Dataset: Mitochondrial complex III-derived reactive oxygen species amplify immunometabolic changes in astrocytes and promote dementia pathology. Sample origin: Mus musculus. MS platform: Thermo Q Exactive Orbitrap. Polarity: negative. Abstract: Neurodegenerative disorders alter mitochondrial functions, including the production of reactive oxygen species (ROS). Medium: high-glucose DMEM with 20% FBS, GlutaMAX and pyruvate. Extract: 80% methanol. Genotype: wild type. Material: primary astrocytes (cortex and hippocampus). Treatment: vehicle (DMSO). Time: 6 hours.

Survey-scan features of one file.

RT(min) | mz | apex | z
10.52 | 178.978 | 3.6e5 | -
10.52 | 543.001 | 3.1e5 | -
10.52 | 133.014 | 2.1e5 | -
10.52 | 72.993 | 1.9e5 | -
10.52 | 166.975 | 1.8e5 | -
10.52 | 351.074 | 1.7e5 | -
10.52 | 236.077 | 1.6e5 | -
10.52 | 259.015 | 1.5e5 | -
10.52 | 289.116 | 1.2e5 | -
10.52 | 173.082 | 1.0e5 | -
10.52 | 381.000 | 1.0e5 | -
10.52 | 208.929 | 8.5e4 | -
10.52 | 182.035 | 7.5e4 | -
10.54 | 98.025 | 4.2e5 | -
10.54 | 74.940 | 4.0e5 | -
10.54 | 417.060 | 3.9e5 | -
10.54 | 253.941 | 3.7e5 | -
10.54 | 203.020 | 3.5e5 | -
10.54 | 123.972 | 3.2e5 | -
10.54 | 349.076 | 3.0e5 | -
10.54 | 84.045 | 2.6e5 | -
10.54 | 203.008 | 2.4e5 | -
10.54 | 236.928 | 2.4e5 | -
10.54 | 97.041 | 2.4e5 | -
10.54 | 188.104 | 1.8e5 | -
10.54 | 838.002 | 1.6e5 | -
10.54 | 291.130 | 1.5e5 | -
10.54 | 142.038 | 1.5e5 | -
10.54 | 836.005 | 7.4e4 | -
10.54 | 498.989 | 6.6e4 | -
10.56 | 251.945 | 4.5e5 | -
10.56 | 412.072 | 2.5e5 | -
10.56 | 156.931 | 2.3e5 | -
10.56 | 152.996 | 2.0e5 | -
10.56 | 328.061 | 2.0e5 | -
10.56 | 124.045 | 1.8e5 | -
10.56 | 82.972 | 1.6e5 | -
10.56 | 331.479 | 1.5e5 | -
10.56 | 185.981 | 1.5e5 | -
10.56 | 292.058 | 1.5e5 | -
10.56 | 127.046 | 1.2e5 | -
10.56 | 534.218 | 1.0e5 | -
10.58 | 145.074 | 4.0e5 | -
10.58 | 132.868 | 3.4e5 | -
10.58 | 145.078 | 3.3e5 | -
10.58 | 134.865 | 2.3e5 | -
10.58 | 231.098 | 2.2e5 | -
10.58 | 330.019 | 1.9e5 | -
10.58 | 112.015 | 1.7e5 | -
10.58 | 258.982 | 1.5e5 | -
10.58 | 127.006 | 1.3e5 | -
10.58 | 173.968 | 1.3e5 | -
10.60 | 80.975 | 2.5e5 | -
10.60 | 292.103 | 1.2e5 | -
10.60 | 220.938 | 1.1e5 | -
10.60 | 232.979 | 1.0e5 | -
10.62 | 128.010 | 4.5e5 | -
10.62 | 225.915 | 3.0e5 | -
10.62 | 257.924 | 2.3e5 | -
10.62 | 200.951 | 1.6e5 | -
10.62 | 108.920 | 1.5e5 | -
10.62 | 260.980 | 1.3e5 | -
10.62 | 205.931 | 1.2e5 | -
10.62 | 433.895 | 9.4e4 | -
10.62 | 207.009 | 8.8e4 | -
10.62 | 138.031 | 7.7e4 | -
10.64 | 227.913 | 3.0e5 | -
10.64 | 168.043 | 2.9e5 | -
10.64 | 164.012 | 1.4e5 | -
10.64 | 380.905 | 1.3e5 | -
10.64 | 250.945 | 1.1e5 | -
10.64 | 205.017 | 1.1e5 | -
10.64 | 182.825 | 1.1e5 | -
10.64 | 695.994 | 7.1e4 | -
10.64 | 409.985 | 6.9e4 | -
10.64 | 233.988 | 6.7e4 | -
10.64 | 256.935 | 6.6e4 | -
10.64 | 244.976 | 6.6e4 | -
10.66 | 288.877 | 2.2e5 | -
10.66 | 128.897 | 1.6e5 | -
10.66 | 136.881 | 1.2e5 | -
10.66 | 177.981 | 1.0e5 | -
10.66 | 300.984 | 7.3e4 | -
10.66 | 836.670 | 5.9e4 | -
10.68 | 138.875 | 3.9e5 | -
10.68 | 128.887 | 1.5e5 | -
10.68 | 250.976 | 8.8e4 | -
10.68 | 278.937 | 6.6e4 | -
10.69 | 348.888 | 1.9e5 | -
10.69 | 275.935 | 1.5e5 | -
10.69 | 259.920 | 1.5e5 | -
10.69 | 128.888 | 1.3e5 | -
10.69 | 140.872 | 1.2e5 | -
10.69 | 135.884 | 1.2e5 | -
10.69 | 357.980 | 7.8e4 | -
10.69 | 132.881 | 7.7e4 | -
10.69 | 128.898 | 6.9e4 | -
10.69 | 358.912 | 5.1e4 | -
10.71 | 346.891 | 3.6e5 | -
10.71 | 434.892 | 1.0e5 | -
10.71 | 191.893 | 7.5e4 | -
10.73 | 136.877 | 4.1e5 | -
10.73 | 286.880 | 2.9e5 | -
10.73 | 130.894 | 1.7e5 | -
10.73 | 577.033 | 1.1e5 | -
10.73 | 270.909 | 5.6e4 | -
10.73 | 178.874 | 5.4e4 | -
10.75 | 146.067 | 2.3e5 | -
10.75 | 578.027 | 2.2e5 | -
10.75 | 150.034 | 1.2e5 | -
10.75 | 159.905 | 9.6e4 | -
10.75 | 155.934 | 9.2e4 | -
10.75 | 355.918 | 8.3e4 | -
10.75 | 183.006 | 7.0e4 | -
10.77 | 157.908 | 3.6e5 | -
10.77 | 756.024 | 2.2e5 | 1
10.77 | 633.975 | 1.7e5 | -
10.77 | 300.085 | 1.7e5 | -
10.77 | 154.915 | 1.5e5 | -
10.77 | 356.915 | 1.3e5 | -
10.77 | 235.931 | 1.0e5 | -
10.77 | 277.931 | 1.0e5 | -
10.79 | 264.109 | 4.4e5 | -
10.79 | 113.036 | 4.3e5 | -
10.79 | 311.912 | 3.8e5 | -
10.79 | 114.019 | 3.6e5 | -
10.79 | 166.835 | 3.3e5 | -
10.79 | 166.029 | 1.6e5 | -
10.79 | 635.973 | 1.6e5 | -
10.79 | 158.939 | 1.3e5 | -
10.79 | 194.886 | 1.3e5 | -
10.79 | 406.902 | 1.0e5 | -
10.79 | 165.837 | 8.0e4 | -
10.79 | 316.026 | 7.8e4 | -
10.81 | 662.101 | 3.1e5 | 1
10.81 | 156.912 | 2.9e5 | -
10.81 | 140.913 | 1.9e5 | -
10.81 | 271.995 | 1.7e5 | -
10.81 | 168.832 | 1.6e5 | -
10.81 | 78.959 | 1.5e5 | -
10.81 | 334.912 | 1.1e5 | -
10.81 | 315.904 | 9.0e4 | -
10.81 | 255.938 | 8.9e4 | -
10.81 | 248.054 | 8.9e4 | -
10.81 | 159.845 | 8.4e4 | -
10.81 | 335.902 | 5.1e4 | -
10.83 | 116.046 | 4.3e5 | -
10.83 | 96.922 | 4.2e5 | -
10.83 | 169.944 | 3.6e5 | -
10.83 | 135.945 | 2.8e5 | -
10.83 | 246.057 | 2.2e5 | -
10.83 | 152.023 | 2.0e5 | -
10.83 | 720.059 | 1.5e5 | -
10.83 | 298.028 | 1.4e5 | -
10.83 | 110.899 | 1.4e5 | -
10.83 | 580.164 | 1.0e5 | -
10.83 | 226.096 | 9.1e4 | -
10.83 | 202.119 | 8.3e4 | -
10.83 | 187.097 | 8.2e4 | -
10.83 | 347.103 | 8.1e4 | -
10.83 | 316.902 | 7.1e4 | -
10.85 | 321.130 | 3.2e5 | -
10.85 | 348.087 | 3.2e5 | -
10.85 | 311.965 | 3.0e5 | -
10.85 | 143.046 | 2.8e5 | -
10.85 | 411.088 | 2.5e5 | -
10.85 | 387.040 | 1.9e5 | -
10.85 | 110.001 | 1.8e5 | -
10.85 | 176.961 | 1.5e5 | -
10.85 | 318.022 | 1.5e5 | -
10.85 | 137.940 | 1.4e5 | -
10.85 | 215.044 | 1.2e5 | -
10.85 | 206.049 | 1.1e5 | -
10.85 | 219.045 | 1.0e5 | -
10.85 | 386.038 | 1.0e5 | -
10.85 | 258.982 | 9.4e4 | -
10.85 | 489.047 | 9.3e4 | -
10.85 | 215.046 | 8.7e4 | -
10.85 | 196.072 | 7.8e4 | -
10.85 | 140.994 | 7.2e4 | -
10.85 | 157.036 | 5.7e4 | -
10.87 | 186.052 | 4.0e5 | -
10.87 | 180.088 | 2.8e5 | -
10.87 | 389.038 | 1.8e5 | -
10.87 | 208.009 | 1.7e5 | -
10.87 | 108.902 | 1.6e5 | -
10.87 | 127.076 | 1.4e5 | -
10.87 | 155.059 | 1.4e5 | -
10.87 | 287.981 | 1.3e5 | -
10.87 | 331.962 | 1.3e5 | -
10.87 | 303.997 | 1.2e5 | -
10.87 | 367.926 | 1.1e5 | -
10.87 | 192.036 | 1.0e5 | -
10.87 | 142.910 | 9.2e4 | -
10.89 | 98.949 | 3.9e5 | -
10.89 | 250.093 | 3.7e5 | -
10.89 | 104.030 | 3.5e5 | -
10.89 | 391.076 | 2.9e5 | -
10.89 | 171.066 | 2.8e5 | -
10.89 | 416.178 | 2.6e5 | 1
10.89 | 336.898 | 2.2e5 | -
10.89 | 190.039 | 2.0e5 | -
10.89 | 137.035 | 1.9e5 | -
10.89 | 263.125 | 1.7e5 | -
10.89 | 273.101 | 1.4e5 | -
10.89 | 104.027 | 1.3e5 | -
10.89 | 104.024 | 1.2e5 | -
10.89 | 287.911 | 1.2e5 | -
10.89 | 269.014 | 1.2e5 | -
10.89 | 156.066 | 1.2e5 | -
10.89 | 199.978 | 1.0e5 | -
10.89 | 254.882 | 1.0e5 | -
10.89 | 88.988 | 9.2e4 | -
10.89 | 154.055 | 9.0e4 | -
10.89 | 147.041 | 8.7e4 | -
10.89 | 396.114 | 8.4e4 | -
10.89 | 129.030 | 8.3e4 | -
10.89 | 571.563 | 8.1e4 | -
10.89 | 140.072 | 8.0e4 | -
10.89 | 169.098 | 7.3e4 | -
10.89 | 233.024 | 6.0e4 | -
10.89 | 76.780 | 5.9e4 | -
10.91 | 429.104 | 4.4e5 | -
10.91 | 212.928 | 4.4e5 | -
10.91 | 288.909 | 4.1e5 | -
10.91 | 152.872 | 3.8e5 | -
10.91 | 451.086 | 3.2e5 | -
10.91 | 285.986 | 3.1e5 | -
10.91 | 217.048 | 2.9e5 | -
10.91 | 300.039 | 2.8e5 | -
10.91 | 232.924 | 2.6e5 | -
10.91 | 329.966 | 2.4e5 | -
10.91 | 132.900 | 2.4e5 | -
10.91 | 231.027 | 2.1e5 | -
10.91 | 487.050 | 2.0e5 | -
10.91 | 168.836 | 1.8e5 | -
10.91 | 152.883 | 1.8e5 | -
10.91 | 339.086 | 1.7e5 | -
10.91 | 137.892 | 1.5e5 | -
10.91 | 172.830 | 1.4e5 | -
10.91 | 188.093 | 1.3e5 | -
10.91 | 150.886 | 1.3e5 | -
10.91 | 174.953 | 1.3e5 | -
10.91 | 857.346 | 1.1e5 | -
10.91 | 256.919 | 1.0e5 | -
10.91 | 124.051 | 1.0e5 | -
10.91 | 203.056 | 8.8e4 | -
10.91 | 118.969 | 8.7e4 | -
10.91 | 158.082 | 8.7e4 | -
10.91 | 522.169 | 8.0e4 | -
10.91 | 393.073 | 8.0e4 | -
10.91 | 215.092 | 7.8e4 | -
10.91 | 163.978 | 7.7e4 | -
10.91 | 135.971 | 6.5e4 | -
10.93 | 194.906 | 3.4e5 | -
10.93 | 379.100 | 2.8e5 | -
10.93 | 293.099 | 2.8e5 | -
10.93 | 150.023 | 2.7e5 | -
10.93 | 245.052 | 2.6e5 | -
10.93 | 102.020 | 2.5e5 | -
10.93 | 201.952 | 2.4e5 | -
10.93 | 161.981 | 2.3e5 | -
10.93 | 137.986 | 1.7e5 | -
10.93 | 100.946 | 1.5e5 | -
10.93 | 218.049 | 1.4e5 | -
10.93 | 334.055 | 1.3e5 | -
10.93 | 556.164 | 1.3e5 | -
10.93 | 99.926 | 1.2e5 | -
10.93 | 381.098 | 1.1e5 | -
10.93 | 286.069 | 1.0e5 | -
10.93 | 170.997 | 9.8e4 | -
10.93 | 189.077 | 8.6e4 | -
10.93 | 343.082 | 8.5e4 | -
10.93 | 259.958 | 8.3e4 | -
10.93 | 425.070 | 7.7e4 | -
10.93 | 434.995 | 7.2e4 | -
10.93 | 169.834 | 7.1e4 | -
10.95 | 237.124 | 3.4e5 | -
10.95 | 360.087 | 3.1e5 | 1
10.95 | 163.991 | 3.0e5 | -
10.95 | 154.869 | 2.4e5 | -
10.95 | 182.012 | 2.1e5 | -
10.95 | 164.002 | 1.8e5 | -
10.95 | 203.092 | 9.2e4 | -
10.95 | 379.034 | 9.0e4 | -
10.97 | 269.021 | 2.5e5 | -
10.97 | 99.009 | 1.9e5 | -
10.97 | 92.975 | 1.6e5 | -
10.97 | 324.982 | 1.3e5 | -
10.97 | 326.979 | 9.5e4 | -
10.97 | 329.075 | 9.4e4 | -
10.97 | 308.050 | 9.3e4 | -
10.99 | 216.067 | 4.4e5 | -
10.99 | 332.059 | 3.9e5 | -
10.99 | 170.833 | 2.3e5 | -
10.99 | 162.077 | 1.7e5 | -
10.99 | 112.004 | 1.1e5 | -
10.99 | 192.088 | 1.1e5 | -
10.99 | 211.068 | 8.0e4 | -
10.99 | 195.089 | 6.5e4 | -
10.99 | 167.836 | 6.1e4 | -
10.99 | 394.048 | 6.1e4 | -
10.99 | 309.109 | 5.7e4 | -
11.01 | 303.083 | 4.3e5 | -
11.01 | 132.954 | 3.8e5 | -
11.01 | 116.972 | 1.5e5 | -
11.01 | 664.117 | 1.1e5 | -
11.01 | 204.033 | 7.2e4 | -
11.01 | 305.064 | 6.9e4 | -
11.01 | 239.140 | 4.9e4 | -
11.03 | 284.098 | 2.2e5 | -
11.03 | 397.114 | 1.5e5 | -
11.03 | 278.000 | 1.4e5 | -
11.03 | 114.056 | 1.2e5 | -
11.03 | 157.062 | 9.4e4 | -
11.03 | 292.084 | 8.2e4 | -
11.03 | 213.099 | 7.7e4 | -
11.03 | 133.052 | 5.4e4 | -
11.05 | 212.062 | 4.4e5 | -
11.05 | 346.055 | 1.6e5 | -
11.05 | 239.115 | 1.5e5 | -
11.05 | 153.868 | 1.1e5 | -
11.05 | 175.086 | 9.6e4 | -
11.05 | 383.021 | 7.4e4 | -
11.05 | 155.865 | 6.5e4 | -
11.05 | 275.994 | 6.1e4 | -
11.05 | 167.035 | 5.8e4 | -
11.07 | 461.057 | 1.0e5 | -
11.07 | 381.024 | 9.0e4 | -
11.07 | 302.064 | 6.7e4 | -
11.07 | 222.098 | 6.2e4 | -
11.07 | 222.002 | 6.0e4 | -
11.07 | 277.991 | 4.6e4 | -
11.07 | 180.976 | 4.3e4 | -
11.07 | 304.086 | 4.3e4 | -
11.07 | 433.088 | 4.1e4 | -
11.07 | 296.082 | 4.1e4 | -
11.07 | 113.061 | 3.9e4 | -
11.09 | 345.141 | 2.3e5 | -
11.09 | 299.099 | 1.9e5 | -
11.09 | 459.060 | 1.4e5 | -
11.09 | 106.041 | 1.3e5 | -
11.09 | 439.074 | 8.5e4 | -
11.09 | 136.051 | 8.0e4 | -
11.09 | 566.087 | 7.4e4 | -
11.09 | 177.078 | 5.6e4 | -
11.09 | 135.020 | 4.1e4 | -
11.09 | 140.046 | 4.0e4 | -
11.11 | 146.025 | 1.9e5 | -
11.11 | 85.029 | 1.5e5 | -
11.11 | 620.143 | 1.1e5 | -
11.11 | 356.103 | 1.1e5 | -
11.11 | 622.140 | 7.7e4 | -
11.11 | 642.125 | 7.2e4 | -
11.11 | 299.073 | 6.0e4 | -
11.11 | 644.122 | 4.7e4 | -
11.11 | 336.002 | 4.4e4 | -
11.11 | 148.044 | 3.6e4 | -
11.13 | 584.167 | 2.0e5 | 1
11.13 | 287.101 | 1.9e5 | -
11.13 | 159.066 | 1.8e5 | -
11.13 | 437.078 | 1.2e5 | -
11.13 | 187.061 | 8.2e4 | -
11.13 | 205.072 | 6.4e4 | -
11.13 | 182.058 | 4.5e4 | -
11.13 | 169.062 | 4.3e4 | -
11.13 | 216.099 | 4.2e4 | -
11.13 | 181.062 | 3.3e4 | -
11.15 | 78.959 | 2.9e5 | -
11.15 | 708.185 | 1.2e5 | -
11.15 | 280.036 | 1.1e5 | -
11.15 | 115.076 | 8.1e4 | -
11.15 | 243.077 | 6.6e4 | -
11.15 | 131.071 | 6.4e4 | -
11.15 | 377.112 | 5.7e4 | -
11.15 | 227.015 | 5.6e4 | -
11.15 | 423.030 | 5.6e4 | -
11.15 | 155.035 | 5.0e4 | -
11.15 | 179.035 | 4.3e4 | -
11.15 | 179.979 | 3.4e4 | -
11.17 | 286.104 | 2.8e5 | -
11.17 | 122.985 | 2.7e5 | -
11.17 | 175.061 | 1.5e5 | -
11.17 | 891.249 | 8.7e4 | -
11.17 | 101.061 | 6.6e4 | -
11.17 | 730.157 | 6.6e4 | -
11.17 | 112.922 | 5.1e4 | -
11.17 | 161.035 | 4.6e4 | -
11.17 | 183.006 | 3.9e4 | -
11.17 | 149.994 | 3.8e4 | -
11.17 | 169.050 | 3.8e4 | -
11.19 | 425.145 | 1.7e5 | -
11.19 | 360.046 | 7.3e4 | -
11.19 | 169.040 | 6.0e4 | -
11.19 | 547.087 | 5.9e4 | -
11.19 | 401.129 | 5.8e4 | -
11.19 | 298.028 | 4.6e4 | -
11.19 | 199.072 | 4.5e4 | -
11.19 | 185.118 | 4.4e4 | -
11.21 | 154.027 | 4.0e5 | -
